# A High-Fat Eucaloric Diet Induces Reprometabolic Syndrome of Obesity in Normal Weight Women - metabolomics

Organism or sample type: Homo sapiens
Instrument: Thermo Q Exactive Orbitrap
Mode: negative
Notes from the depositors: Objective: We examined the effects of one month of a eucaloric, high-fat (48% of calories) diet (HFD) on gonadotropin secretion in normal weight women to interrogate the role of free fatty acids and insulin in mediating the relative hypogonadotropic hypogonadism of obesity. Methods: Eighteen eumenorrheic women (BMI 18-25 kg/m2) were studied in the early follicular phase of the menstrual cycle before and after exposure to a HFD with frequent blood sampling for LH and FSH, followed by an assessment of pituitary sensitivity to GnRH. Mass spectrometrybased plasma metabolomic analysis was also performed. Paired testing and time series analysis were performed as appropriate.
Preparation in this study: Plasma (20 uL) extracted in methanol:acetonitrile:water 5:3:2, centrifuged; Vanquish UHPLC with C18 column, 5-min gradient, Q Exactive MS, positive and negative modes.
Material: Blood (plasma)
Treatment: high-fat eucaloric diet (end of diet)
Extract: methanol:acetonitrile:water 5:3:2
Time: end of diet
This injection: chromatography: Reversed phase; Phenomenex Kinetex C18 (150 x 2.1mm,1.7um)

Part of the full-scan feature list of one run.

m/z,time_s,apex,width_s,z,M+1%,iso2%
142.928,227,4.9e4,4,-,-,-
142.050,227,4.5e4,7,-,-,-
342.000,228,1.2e5,2,-,-,-
159.040,228,8.2e4,2,-,-,-
341.109,228,8.0e4,2,-,-,-
264.935,228,4.4e4,2,-,-,-
194.988,228,2.2e5,3,-,-,-
524.279,228,1.9e5,4,-,-,-
564.331,228,1.7e5,3,1,39,-
636.351,228,1.4e5,3,1,34,-
461.965,228,1.1e5,1,-,-,-
368.986,228,6.6e4,1,-,-,-
401.131,228,5.6e4,3,-,-,-
167.996,228,5.0e4,2,-,-,-
84.989,228,4.2e4,1,-,-,-
347.003,228,4.6e5,3,-,-,-
348.001,228,4.3e5,3,-,-,-
155.990,228,2.8e5,2,-,-,-
517.245,228,2.7e5,2,1,34,-
476.279,228,1.9e5,2,1,18,-
172.997,228,1.8e5,3,-,-,-
348.998,228,1.3e5,3,-,-,-
634.335,228,1.3e5,3,1,32,-
480.310,228,1.2e5,5,-,-,-
932.564,228,1.0e5,4,1,52,-
203.082,228,9.0e4,3,-,-,-
786.530,228,8.6e4,4,-,-,-
648.351,228,8.2e4,3,-,-,-
170.006,228,7.3e4,2,-,-,-
276.992,228,6.7e4,2,-,-,-
664.383,228,6.3e4,3,-,-,-
344.980,228,5.2e4,2,-,-,-
369.983,228,4.7e4,1,-,-,-
126.055,228,4.4e4,24,-,-,-
278.950,228,4.2e4,2,-,-,-
92.727,228,4.0e4,2,-,-,-
856.512,228,4.0e4,2,-,-,-
600.332,228,3.2e4,2,-,-,-
588.331,229,3.1e5,3,1,29,-
761.583,229,1.7e5,3,1,47,-
578.347,229,1.6e5,4,1,31,-
747.567,229,1.6e5,4,-,-,-
817.581,229,1.3e5,3,-,-,-
478.295,229,1.2e5,4,1,29,-
209.004,229,1.1e5,2,-,-,-
650.367,229,9.3e4,3,-,-,-
223.020,229,6.5e4,2,-,-,-
793.584,229,6.4e4,4,-,-,-
638.277,229,5.9e4,5,-,-,-
164.071,229,5.7e4,3,-,-,-
171.138,229,5.1e4,23,-,-,-
306.077,229,4.8e4,2,-,-,-
171.047,229,4.7e4,14,-,-,-
99.007,229,4.6e4,15,-,-,-
810.531,229,4.4e4,3,-,-,-
119.034,229,4.8e5,14,-,-,-
602.347,229,3.5e5,3,1,39,-
156.990,229,3.3e5,3,-,-,-
142.974,229,2.3e5,3,-,-,-
129.054,229,1.9e5,29,-,-,-
71.012,229,1.9e5,32,-,-,-
221.121,229,1.5e5,16,-,-,-
198.931,229,9.2e4,9,-,-,-
137.023,229,8.2e4,5,-,-,-
131.070,229,5.9e4,7,-,-,-
638.369,229,5.1e4,4,-,-,-
351.998,229,4.7e4,2,-,-,-
138.970,229,4.4e4,5,-,-,-
652.384,229,4.0e4,2,-,-,-
946.580,229,3.8e4,2,-,-,-
843.595,229,3.5e4,2,-,-,-
138.018,229,3.1e4,2,-,-,-
240.945,229,2.9e4,2,-,-,-
130.956,229,2.6e4,3,-,-,-
171.102,229,1.2e5,11,-,-,-
241.092,229,7.8e4,5,-,-,-
506.325,229,7.4e4,5,-,-,-
182.950,229,4.2e4,3,-,-,-
116.936,229,4.1e4,6,-,-,-
552.331,229,3.7e4,6,-,-,-
199.170,229,3.4e4,1,-,-,-
195.905,230,4.8e5,23,-,-,-
272.883,230,1.8e5,11,-,-,-
156.944,230,1.2e5,6,-,-,-
519.261,230,1.1e5,2,-,-,-
165.018,230,1.1e5,8,-,-,-
213.085,230,1.0e5,6,-,-,-
640.293,230,7.7e4,6,-,-,-
114.055,230,6.3e4,3,-,-,-
114.948,230,4.5e4,4,-,-,-
221.081,230,3.9e4,3,-,-,-
299.045,230,3.8e4,4,-,-,-
189.058,230,3.3e4,3,-,-,-
215.009,230,9.8e4,12,-,-,-
187.119,230,6.4e4,4,-,-,-
117.054,230,6.2e4,22,-,-,-
217.046,230,4.7e4,7,-,-,-
100.925,230,4.3e4,21,-,-,-
162.019,230,3.8e4,8,-,-,-
218.104,230,3.3e4,2,-,-,-
137.966,230,3.2e4,2,-,-,-
88.039,230,1.0e5,3,-,-,-
122.024,230,3.3e4,2,-,-,-
174.933,231,1.2e5,12,-,-,-
145.061,231,1.1e5,4,-,-,-
115.002,231,5.9e4,8,-,-,-
201.957,231,5.9e4,7,-,-,-
241.144,231,5.7e4,7,-,-,-
116.914,231,4.8e4,6,-,-,-
134.054,231,4.4e4,11,-,-,-
199.069,231,4.4e4,7,-,-,-
93.000,231,4.3e4,4,-,-,-
174.107,231,3.8e4,4,-,-,-
175.079,231,3.6e4,6,-,-,-
201.113,231,3.4e4,4,-,-,-
500.279,231,3.7e5,4,1,28,-
90.008,231,1.7e5,3,-,-,-
146.054,231,7.7e4,10,-,-,-
521.276,231,7.2e4,2,-,-,-
171.498,231,7.1e4,8,-,-,-
143.035,231,6.8e4,20,-,-,-
94.003,231,5.9e4,2,-,-,-
160.070,231,5.6e4,8,-,-,-
113.071,231,5.5e4,2,-,-,-
149.071,231,3.7e4,3,-,-,-
115.014,231,3.4e4,3,-,-,-
85.039,231,3.4e4,1,-,-,-
297.244,231,1.2e5,7,-,-,-
556.353,231,8.0e4,6,-,-,-
171.019,231,4.4e4,10,-,-,-
171.077,231,4.1e4,6,-,-,-
240.161,231,3.3e4,3,-,-,-
103.002,232,1.9e5,4,-,-,-
253.217,232,1.1e5,5,-,-,-
157.086,232,7.2e4,19,-,-,-
203.030,232,5.0e4,13,-,-,-
339.928,232,3.7e4,4,-,-,-
232.975,232,3.2e4,3,-,-,-
131.081,232,5.1e5,9,-,-,-
257.925,232,3.5e5,19,-,-,-
279.233,232,2.6e5,5,1,22,-
201.135,232,2.2e5,4,-,-,-
299.099,232,2.0e5,13,-,-,-
608.319,232,7.3e4,7,-,-,-
142.943,232,7.0e4,10,-,-,-
290.964,232,6.3e4,6,-,-,-
295.228,232,6.2e4,7,-,-,-
146.024,232,6.2e4,18,-,-,-
112.936,232,4.3e4,10,-,-,-
530.302,232,3.3e4,2,-,-,-
269.212,232,3.2e4,4,-,-,-
240.077,232,3.1e4,3,-,-,-
221.958,233,3.7e5,14,-,-,-
239.078,233,3.7e5,14,-,-,-
177.967,233,3.5e5,14,-,-,-
271.941,233,2.3e5,11,-,-,-
207.942,233,1.8e5,13,-,-,-
612.262,233,1.3e5,4,1,40,-
232.869,233,1.1e5,10,-,-,-
219.851,233,9.9e4,15,-,-,-
227.201,233,9.7e4,8,-,-,-
233.867,233,8.6e4,9,-,-,-
116.070,233,8.3e4,4,-,-,-
211.919,233,7.9e4,19,-,-,-
622.335,233,7.1e4,4,-,-,-
325.912,233,6.2e4,9,-,-,-
152.082,233,5.6e4,20,-,-,-
311.896,233,4.5e4,6,-,-,-
299.045,233,4.2e4,7,-,-,-
241.217,233,3.7e4,7,-,-,-
130.086,233,1.2e5,6,-,-,-
214.073,233,9.1e4,3,-,-,-
216.089,233,8.8e4,20,-,-,-
210.078,233,8.6e4,9,-,-,-
130.964,233,7.6e4,14,-,-,-
238.969,233,7.2e4,11,-,-,-
197.083,233,5.9e4,8,-,-,-
123.066,233,5.9e4,7,-,-,-
172.070,233,5.5e4,8,-,-,-
288.948,233,5.1e4,8,-,-,-
211.073,233,4.9e4,6,-,-,-
276.949,233,4.5e4,5,-,-,-
170.072,233,4.3e4,5,-,-,-
153.913,233,3.9e4,21,-,-,-
302.964,233,3.3e4,8,-,-,-
122.024,233,2.8e4,2,-,-,-
162.066,234,3.0e5,25,-,-,-
228.064,234,8.4e4,3,-,-,-
169.051,234,7.5e4,9,-,-,-
196.062,234,6.1e4,19,-,-,-
242.080,234,6.0e4,7,-,-,-
126.066,234,5.8e4,26,-,-,-
168.042,234,5.8e4,5,-,-,-
289.897,234,5.6e4,16,-,-,-
240.982,234,5.3e4,5,-,-,-
254.997,234,5.3e4,6,-,-,-
241.085,234,3.9e4,8,-,-,-
164.065,234,3.7e4,17,-,-,-
134.059,234,3.7e4,4,-,-,-
207.088,234,3.2e4,3,-,-,-
